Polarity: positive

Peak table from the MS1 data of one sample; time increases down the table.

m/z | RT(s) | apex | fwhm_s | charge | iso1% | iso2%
115.969 | 1088 | 5.1e1 | 3 | - | - | -
248.872 | 1088 | 2.6e1 | 6 | - | - | -
293.836 | 1088 | 1.0e1 | 5 | - | - | -
318.796 | 1088 | 4.1e1 | 4 | - | - | -
145.930 | 1088 | 4.0e1 | 6 | - | - | -
193.914 | 1088 | 1.2e1 | 4 | - | - | -
420.784 | 1088 | 1.1e1 | 4 | - | - | -
213.894 | 1088 | 1.1e1 | 6 | - | - | -
260.880 | 1089 | 2.5e1 | 3 | - | - | -
330.806 | 1089 | 8.1e0 | 8 | - | - | -
303.888 | 1090 | 3.6e1 | 5 | - | - | -
244.871 | 1090 | 3.0e1 | 9 | - | - | -
110.516 | 1090 | 1.4e1 | 5 | - | - | -
507.717 | 1090 | 1.2e1 | 3 | - | - | -
247.867 | 1090 | 2.7e1 | 3 | - | - | -
480.722 | 1090 | 2.7e1 | 9 | - | - | -
100.013 | 1091 | 1.0e1 | 11 | - | - | -
509.731 | 1092 | 1.8e1 | 6 | - | - | -
144.978 | 1092 | 1.5e1 | 4 | - | - | -
414.743 | 1092 | 1.2e1 | 4 | - | - | -
289.891 | 1092 | 9.1e0 | 4 | - | - | -
453.780 | 1093 | 2.9e1 | 5 | - | - | -
102.091 | 1093 | 1.3e1 | 9 | - | - | -
185.917 | 1093 | 9.1e0 | 8 | - | - | -
115.971 | 1093 | 3.4e1 | 3 | - | - | -
259.890 | 1093 | 3.4e1 | 5 | - | - | -
248.866 | 1093 | 1.5e1 | 4 | - | - | -
131.934 | 1094 | 1.6e1 | 6 | - | - | -
300.895 | 1094 | 8.3e0 | 4 | - | - | -
263.866 | 1094 | 4.5e1 | 3 | - | - | -
184.985 | 1094 | 2.1e1 | 6 | - | - | -
512.822 | 1094 | 1.3e1 | 4 | - | - | -
361.801 | 1094 | 1.0e1 | 6 | - | - | -
103.957 | 1095 | 1.2e1 | 7 | - | - | -
183.989 | 1095 | 1.0e1 | 7 | - | - | -
131.975 | 1096 | 9.4e0 | 5 | - | - | -
318.796 | 1096 | 2.1e1 | 6 | - | - | -
171.990 | 1097 | 1.2e1 | 5 | - | - | -
176.984 | 1097 | 8.1e0 | 6 | - | - | -
140.960 | 1098 | 1.7e1 | 8 | - | - | -
126.968 | 1099 | 1.9e1 | 9 | - | - | -
410.778 | 1099 | 9.1e0 | 5 | - | - | -
453.790 | 1100 | 2.4e1 | 5 | - | - | -
235.871 | 1100 | 1.5e1 | 5 | - | - | -
139.966 | 1101 | 5.0e1 | 9 | - | - | -
275.897 | 1101 | 1.4e1 | 4 | - | - | -
293.853 | 1101 | 1.1e1 | 4 | - | - | -
124.961 | 1101 | 9.1e0 | 4 | - | - | -
114.967 | 1101 | 4.2e1 | 13 | - | - | -
264.865 | 1102 | 1.2e1 | 2 | - | - | -
247.864 | 1102 | 1.0e1 | 4 | - | - | -
111.969 | 1103 | 2.7e1 | 4 | - | - | -
193.923 | 1103 | 1.5e1 | 6 | - | - | -
142.962 | 1103 | 4.8e1 | 3 | - | - | -
149.956 | 1103 | 1.1e1 | 11 | - | - | -
156.960 | 1103 | 9.0e0 | 4 | - | - | -
143.961 | 1104 | 4.8e1 | 22 | - | - | -
115.970 | 1104 | 2.8e1 | 3 | - | - | -
137.962 | 1104 | 8.1e0 | 8 | - | - | -
185.989 | 1105 | 1.9e1 | 5 | - | - | -
235.867 | 1105 | 1.3e1 | 6 | - | - | -
154.997 | 1106 | 4.0e1 | 6 | - | - | -
304.891 | 1106 | 9.1e0 | 3 | - | - | -
363.796 | 1106 | 2.1e1 | 7 | - | - | -
126.969 | 1106 | 1.4e1 | 4 | - | - | -
111.974 | 1107 | 4.1e1 | 6 | - | - | -
111.022 | 1107 | 1.3e1 | 7 | - | - | -
108.965 | 1107 | 8.2e0 | 4 | - | - | -
160.976 | 1107 | 1.3e1 | 3 | - | - | -
135.945 | 1109 | 2.8e1 | 5 | - | - | -
235.871 | 1109 | 9.1e0 | 4 | - | - | -
185.986 | 1110 | 1.8e1 | 5 | - | - | -
275.882 | 1110 | 1.2e1 | 3 | - | - | -
101.963 | 1110 | 1.0e1 | 2 | - | - | -
186.958 | 1110 | 3.6e1 | 10 | - | - | -
414.749 | 1110 | 8.1e0 | 6 | - | - | -
146.940 | 1111 | 2.1e1 | 4 | - | - | -
112.959 | 1113 | 2.0e1 | 5 | - | - | -
263.868 | 1113 | 3.1e1 | 14 | - | - | -
241.881 | 1113 | 2.3e1 | 4 | - | - | -
304.889 | 1113 | 1.0e1 | 7 | - | - | -
139.964 | 1114 | 3.7e1 | 7 | - | - | -
408.788 | 1114 | 2.4e1 | 13 | - | - | -
111.969 | 1114 | 1.8e1 | 6 | - | - | -
159.970 | 1114 | 3.1e1 | 9 | - | - | -
155.002 | 1115 | 2.4e1 | 3 | - | - | -
182.974 | 1115 | 2.3e1 | 5 | - | - | -
154.966 | 1115 | 1.3e1 | 5 | - | - | -
144.956 | 1115 | 7.6e0 | 4 | - | - | -
107.954 | 1116 | 1.6e1 | 12 | - | - | -
128.950 | 1117 | 4.2e1 | 7 | - | - | -
163.941 | 1117 | 1.6e1 | 18 | - | - | -
139.969 | 1118 | 4.3e1 | 6 | - | - | -
115.962 | 1119 | 1.7e1 | 7 | - | - | -
159.965 | 1119 | 2.7e1 | 9 | - | - | -
241.887 | 1119 | 1.9e1 | 11 | - | - | -
112.961 | 1119 | 9.1e0 | 3 | - | - | -
142.964 | 1120 | 4.5e1 | 18 | - | - | -
154.999 | 1120 | 2.0e1 | 3 | - | - | -
246.864 | 1120 | 3.1e1 | 7 | - | - | -
